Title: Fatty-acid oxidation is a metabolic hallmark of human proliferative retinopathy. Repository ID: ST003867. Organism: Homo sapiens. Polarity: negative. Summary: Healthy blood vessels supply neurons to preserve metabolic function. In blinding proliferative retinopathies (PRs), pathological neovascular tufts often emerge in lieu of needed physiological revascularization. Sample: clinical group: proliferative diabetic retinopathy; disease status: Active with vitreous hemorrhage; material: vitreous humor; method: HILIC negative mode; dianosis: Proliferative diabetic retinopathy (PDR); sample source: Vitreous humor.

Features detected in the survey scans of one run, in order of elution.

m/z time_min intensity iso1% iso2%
301.130 1.08 1.9e5 - -
327.182 1.08 1.8e5 - -
301.166 1.08 1.7e5 - -
157.051 1.08 1.6e5 - -
343.140 1.08 1.5e5 - -
459.203 1.08 1.4e5 - -
229.108 1.08 1.4e5 - -
459.312 1.08 1.3e5 - -
391.237 1.08 1.3e5 - -
285.182 1.08 1.7e6 - -
285.101 1.08 1.3e6 9 -
253.021 1.08 1.1e6 - -
283.264 1.08 4.5e5 - -
241.108 1.08 3.5e5 - -
97.066 1.08 3.1e5 - -
293.176 1.08 2.2e5 - -
259.155 1.08 2.1e5 - -
494.302 1.08 1.9e5 - -
283.119 1.08 1.8e5 - -
313.166 1.08 1.7e5 - -
389.219 1.08 1.3e5 - -
247.170 1.09 1.6e6 18 -
271.119 1.09 5.5e5 19 -
87.009 1.09 5.5e5 - -
201.077 1.09 5.3e5 - -
257.103 1.09 3.0e5 - -
194.053 1.09 2.7e5 - -
192.070 1.09 2.1e5 - -
279.124 1.09 2.1e5 - -
445.199 1.09 2.0e5 - -
137.061 1.09 1.8e5 - -
357.156 1.09 1.8e5 - -
95.050 1.09 1.8e5 - -
333.192 1.09 1.6e5 - -
371.172 1.09 1.6e5 - -
255.124 1.09 1.5e5 - -
90.986 1.09 1.4e6 - -
185.082 1.09 5.0e5 - -
129.019 1.09 3.2e5 - -
245.093 1.09 2.3e5 - -
331.177 1.09 2.2e5 - -
309.171 1.09 2.1e5 - -
201.026 1.09 2.1e5 - -
262.231 1.09 1.8e5 - -
343.177 1.09 1.6e5 - -
390.254 1.09 1.5e5 - -
391.197 1.09 1.3e5 - -
431.229 1.09 1.3e5 - -
474.222 1.09 7.8e5 20 -
286.185 1.09 2.8e5 - -
315.145 1.09 2.5e5 - -
253.075 1.09 1.9e5 - -
347.172 1.09 1.3e5 - -
113.022 1.10 7.3e5 - -
275.150 1.10 5.2e5 - -
99.006 1.10 4.1e5 - -
199.109 1.10 3.4e5 - -
331.140 1.10 2.0e5 - -
313.129 1.10 1.9e5 - -
220.065 1.10 1.8e5 - -
227.092 1.10 1.7e5 - -
511.329 1.10 1.7e5 - -
127.051 1.10 1.5e5 - -
257.139 1.10 1.4e5 - -
367.265 1.10 8.6e5 27 -
159.066 1.10 1.9e5 - -
143.071 1.10 1.9e5 - -
243.087 1.10 1.4e5 - -
452.217 1.11 1.6e5 - -
359.171 1.11 1.5e5 - -
211.084 1.12 1.6e6 - -
175.037 1.12 2.3e5 - -
201.113 1.12 1.5e5 - -
90.986 1.12 1.5e6 - -
267.114 1.12 1.0e6 - -
226.164 1.12 8.5e5 - -
287.114 1.12 3.4e5 - -
215.093 1.12 2.6e5 - -
451.180 1.12 2.4e5 - -
231.088 1.12 1.5e5 - -
89.024 1.12 1.7e6 - -
145.014 1.12 1.5e6 - -
113.022 1.12 7.3e5 - -
71.014 1.12 2.7e5 - -
116.072 1.12 1.9e5 - -
449.174 1.12 1.4e5 - -
112.052 1.13 9.4e5 - -
83.014 1.13 2.0e5 - -
450.176 1.15 8.8e5 - -
362.186 1.15 2.2e5 - -
247.041 1.15 6.1e5 - -
217.108 1.15 5.1e5 - -
155.002 1.15 4.4e5 - -
83.014 1.15 2.7e5 - -
213.044 1.15 2.1e5 - -
112.015 1.15 1.6e5 - -
117.001 1.15 1.5e5 - -
158.912 1.16 3.6e5 - -
145.051 1.16 2.0e5 - -
451.214 1.16 5.4e5 - -
78.986 1.16 2.2e5 - -
289.129 1.16 1.6e5 - -
178.087 1.17 2.0e5 - -
226.181 1.17 2.0e5 - -
291.145 1.17 1.4e5 - -
127.040 1.17 3.5e5 - -
175.061 1.17 2.3e5 - -
149.001 1.17 2.2e5 - -
169.018 1.18 2.4e5 - -
233.103 1.18 1.7e5 - -
170.119 1.18 1.5e5 - -
83.014 1.18 4.5e5 - -
297.135 1.18 3.3e5 20 -
211.073 1.18 2.5e5 - -
146.025 1.18 2.3e5 - -
175.036 1.18 2.1e5 - -
115.004 1.19 6.5e5 - -
204.124 1.19 1.4e5 - -
421.204 1.19 1.4e5 - -
268.117 1.19 2.1e5 - -
361.182 1.20 8.7e5 - -
130.944 1.20 4.6e5 - -
115.040 1.20 3.0e5 - -
149.082 1.20 2.8e5 - -
181.010 1.20 1.7e5 - -
112.048 1.21 1.4e5 - -
100.934 1.23 1.1e6 - -
113.055 1.23 9.1e5 - -
115.004 1.23 6.6e5 - -
83.014 1.23 3.9e5 - -
142.999 1.23 3.0e5 - -
212.061 1.23 2.2e5 - -
71.014 1.24 5.7e5 - -
112.015 1.24 2.2e5 - -
78.967 1.24 1.7e5 - -
146.966 1.24 1.3e5 - -
152.055 1.24 3.5e5 - -
112.047 1.24 1.4e5 - -
110.993 1.25 4.2e5 - -
86.000 1.25 3.1e5 - -
212.060 1.25 2.7e5 - -
117.019 1.25 2.5e5 - -
453.157 1.25 3.5e5 - -
163.007 1.25 1.9e5 - -
265.148 1.25 1.3e5 - -
197.068 1.26 1.1e6 8 -
115.004 1.26 8.0e5 - -
204.088 1.26 2.0e5 - -
75.009 1.26 1.2e6 - -
71.014 1.26 7.0e5 - -
130.064 1.26 5.9e5 - -
133.051 1.26 2.8e5 - -
181.054 1.26 1.5e5 - -
78.967 1.26 1.5e5 - -
113.055 1.27 1.3e6 - -
121.051 1.27 1.0e6 - -
96.020 1.27 3.1e5 - -
95.980 1.27 3.0e5 - -
112.048 1.27 2.4e5 - -
84.009 1.27 2.0e5 - -
139.026 1.27 1.8e5 - -
175.037 1.27 1.7e5 - -
83.014 1.28 5.2e5 - -
148.040 1.28 2.0e5 - -
99.009 1.28 1.7e6 5 -
119.017 1.28 8.2e5 - -
125.036 1.28 5.6e5 - -
241.012 1.28 2.5e5 - -
249.038 1.28 2.4e5 - -
111.009 1.29 1.2e6 - -
100.934 1.29 1.1e6 - -
85.029 1.29 9.9e5 8 -
173.009 1.29 9.6e5 - -
135.066 1.29 8.9e5 - -
207.087 1.29 7.5e5 - -
171.052 1.29 6.3e5 - -
267.108 1.29 3.7e5 - -
175.050 1.29 2.3e5 - -
166.051 1.29 2.2e5 - -
157.014 1.29 1.6e5 - -
147.066 1.29 2.4e5 - -
127.004 1.29 1.5e5 - -
115.004 1.30 7.2e5 - -
143.035 1.30 4.3e5 - -
101.934 1.30 1.6e5 - -
71.014 1.30 7.9e5 - -
109.996 1.30 7.4e5 - -
142.999 1.30 4.1e5 - -
233.030 1.30 2.3e5 - -
72.993 1.30 1.5e5 - -
141.001 1.31 1.5e5 - -
119.017 1.32 8.5e5 - -
211.065 1.32 2.5e5 - -
267.054 1.32 1.5e5 - -
128.055 1.32 5.8e5 - -
212.061 1.32 2.9e5 - -
133.014 1.32 2.7e5 - -
155.046 1.32 1.6e5 - -
92.982 1.32 1.5e5 - -
75.009 1.33 1.4e6 - -
